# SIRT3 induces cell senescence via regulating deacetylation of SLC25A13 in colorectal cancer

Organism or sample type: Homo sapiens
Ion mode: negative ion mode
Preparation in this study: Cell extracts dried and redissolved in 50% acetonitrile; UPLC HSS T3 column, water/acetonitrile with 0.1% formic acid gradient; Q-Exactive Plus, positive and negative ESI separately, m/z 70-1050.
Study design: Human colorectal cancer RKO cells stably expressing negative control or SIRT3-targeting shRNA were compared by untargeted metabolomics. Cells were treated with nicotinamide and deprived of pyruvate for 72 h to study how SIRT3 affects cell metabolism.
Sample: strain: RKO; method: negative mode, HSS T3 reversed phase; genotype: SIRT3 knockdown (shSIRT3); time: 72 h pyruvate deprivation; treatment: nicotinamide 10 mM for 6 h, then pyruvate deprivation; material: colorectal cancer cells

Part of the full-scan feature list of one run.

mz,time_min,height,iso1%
101.0225,6.40,1.9e6,-
134.0453,6.40,1.8e6,-
209.9174,6.40,2.6e5,-
224.9074,6.42,1.3e6,-
226.9076,6.42,2.6e5,-
103.9183,6.44,2.0e6,-
216.8754,6.44,7.9e5,-
321.0479,6.44,4.1e5,-
337.8603,6.44,2.1e5,-
335.8603,6.45,2.7e5,-
163.9269,6.47,2.1e5,-
446.1082,6.47,1.8e5,-
305.8593,6.49,4.0e5,-
145.9399,6.49,1.7e5,-
385.1080,6.49,1.6e5,-
134.0453,6.50,2.0e6,-
145.0851,6.50,1.8e5,-
399.1074,6.52,2.7e5,-
483.0372,6.54,4.4e5,-
482.0290,6.54,2.6e5,-
473.1076,6.59,1.6e5,-
134.0453,6.60,1.7e6,-
338.8575,6.64,9.9e5,-
90.9316,6.64,6.8e5,-
239.9020,6.64,2.7e5,-
290.0619,6.64,2.3e5,-
168.8853,6.64,1.9e5,-
482.7873,6.64,1.8e5,-
192.9272,6.65,1.5e6,-
310.8631,6.65,4.3e5,-
353.8463,6.65,3.3e5,-
320.8848,6.65,2.1e5,-
229.9358,6.65,2.0e5,-
227.0659,6.67,1.2e6,14
308.8629,6.69,9.8e5,-
334.8621,6.69,2.8e5,-
424.7818,6.69,1.6e5,-
371.9882,6.71,2.4e5,-
323.8710,6.71,1.6e5,-
273.0717,6.72,1.6e6,12
191.9308,6.74,3.5e5,-
469.7791,6.74,1.7e5,-
92.9271,6.76,2.8e5,-
199.0960,6.76,1.6e5,-
242.0657,6.77,1.6e6,11
257.0767,6.77,1.8e5,-
341.9903,6.77,1.6e5,-
194.9226,6.81,6.5e5,-
153.0539,6.81,4.2e5,-
156.0284,6.81,2.3e5,-
112.0497,6.81,2.0e5,-
173.1165,6.82,2.0e5,-
101.0225,6.84,2.0e6,-
245.8935,6.86,3.2e5,-
324.8969,6.86,2.2e5,-
125.0225,6.86,2.0e5,-
298.8338,6.87,1.6e5,-
87.9234,6.93,6.9e5,-
146.9215,6.93,2.9e5,-
231.8934,6.94,7.7e5,-
500.7826,6.94,2.1e5,-
311.8420,6.94,2.0e5,-
306.8579,6.96,2.0e5,-
279.8599,6.96,1.9e5,-
243.8980,6.97,7.3e5,-
232.9298,6.99,3.6e5,-
195.9045,6.99,2.0e5,-
312.8582,6.99,1.7e5,-
101.0225,7.01,1.9e6,-
189.9299,7.01,5.9e5,-
325.8525,7.01,2.1e5,-
234.9016,7.01,2.1e5,-
326.8449,7.01,1.6e5,-
188.9112,7.03,6.7e5,-
102.9468,7.03,5.5e5,-
324.8445,7.03,4.0e5,-
229.9146,7.03,2.5e5,-
187.9402,7.04,3.9e5,-
80.9150,7.04,2.4e5,-
441.7846,7.04,2.4e5,-
148.9372,7.04,2.0e5,-
101.9230,7.04,1.6e5,-
455.7846,7.07,3.0e5,-
169.0488,7.11,1.8e5,-
122.0310,7.11,1.7e5,-
159.0281,7.13,2.4e5,-
157.0852,7.13,2.1e5,-
321.8708,7.14,3.4e5,-
324.8574,7.14,3.2e5,-
453.7843,7.18,2.6e5,-
823.1503,7.18,1.7e5,-
378.0961,7.19,1.7e6,14
311.8506,7.19,3.0e5,-
278.8519,7.21,1.9e5,-
115.9188,7.23,4.7e5,-
171.1009,7.23,2.7e5,-
105.9340,7.24,5.4e5,-
411.0713,7.26,3.7e5,-
119.9132,7.31,2.1e5,-
205.9343,7.33,4.3e5,-
134.8928,7.33,4.0e5,-
179.9346,7.33,3.5e5,-
289.8891,7.33,1.6e5,-
375.8417,7.35,4.8e5,-
159.8850,7.35,1.8e5,-
85.0276,7.35,1.7e5,-
258.9147,7.36,1.2e6,-
200.9637,7.36,3.9e5,-
89.9238,7.36,3.7e5,-
299.9178,7.36,3.3e5,-
118.8978,7.36,3.1e5,-
136.8613,7.36,2.8e5,-
260.9149,7.36,2.8e5,-
303.9122,7.36,1.9e5,-
275.9172,7.36,1.9e5,-
180.9714,7.36,1.8e5,-
156.9736,7.36,1.8e5,-
275.9049,7.36,1.8e5,-
404.8442,7.36,1.7e5,-
406.8448,7.36,1.6e5,-
146.9641,7.38,9.2e5,-
197.8882,7.38,7.2e5,-
134.8632,7.38,4.8e5,-
420.8394,7.38,3.0e5,-
129.9739,7.38,2.9e5,-
326.9018,7.38,2.6e5,-
521.7716,7.38,1.6e5,-
78.9170,7.40,2.0e5,-
101.0225,7.41,2.0e6,-
144.9212,7.45,2.2e5,-
99.9239,7.50,4.8e5,-
127.0382,7.51,2.0e5,-
177.9113,7.53,1.9e5,-
163.9396,7.53,1.6e5,-
78.9572,7.56,8.3e5,-
362.1013,7.56,2.3e5,-
342.8239,7.56,1.6e5,-
196.8928,7.58,3.9e5,-
170.8690,7.58,2.2e5,-
171.9088,7.60,2.1e5,-
242.8985,7.60,1.7e5,-
146.0440,7.61,4.7e5,-
213.8695,7.61,3.1e5,-
241.8908,7.63,3.0e5,-
96.9677,7.65,2.0e6,-
182.8950,7.65,3.0e5,-
136.9079,7.66,2.5e5,-
221.9014,7.68,1.2e6,-
180.8979,7.68,9.4e5,-
126.8791,7.70,1.6e5,-
179.0544,7.71,2.9e5,-
227.8990,7.71,1.7e5,-
189.8564,7.73,8.6e5,-
297.8258,7.73,4.4e5,-
197.8063,7.73,4.0e5,-
232.9013,7.73,3.4e5,-
326.8286,7.73,3.1e5,-
199.8978,7.73,2.4e5,-
338.8292,7.73,2.3e5,-
187.8717,7.73,1.8e5,-
299.8238,7.73,1.7e5,-
329.8082,7.73,1.7e5,-
197.9008,7.75,6.5e5,-
211.8725,7.75,4.7e5,11
157.8612,7.75,1.7e5,-
232.8573,7.75,1.6e5,-
122.8922,7.76,5.1e5,-
223.8985,7.76,4.3e5,-
141.8662,7.76,2.1e5,-
208.9337,7.76,1.9e5,-
207.8352,7.80,7.0e5,-
134.0453,7.83,2.0e6,-
205.8381,7.83,7.7e5,-
124.8893,7.83,1.8e5,-
195.8092,7.85,3.5e5,-
209.8323,7.85,2.8e5,-
199.8034,7.85,2.7e5,-
215.1274,7.85,1.8e5,-
352.8523,7.91,1.1e6,-
215.8670,7.91,8.8e5,-
217.8641,7.91,5.3e5,-
498.7820,7.91,4.0e5,-
242.8862,7.91,2.3e5,-
322.8964,7.91,1.9e5,-
162.8373,7.93,3.7e5,-
145.9287,7.93,1.9e5,-
160.9161,7.93,1.7e5,-
123.9446,7.95,7.6e5,-
233.9293,7.95,7.3e5,-
581.0295,7.95,3.4e5,-
606.0717,7.97,1.2e6,23
631.9357,7.97,8.7e5,63
411.0715,7.98,5.4e5,-
586.1407,8.00,2.0e6,29
479.0894,8.00,1.7e6,-
642.0832,8.00,1.5e6,-
328.0441,8.00,1.3e6,-
467.0900,8.00,1.3e6,-
346.0543,8.00,1.2e6,-
615.1176,8.00,1.1e6,-
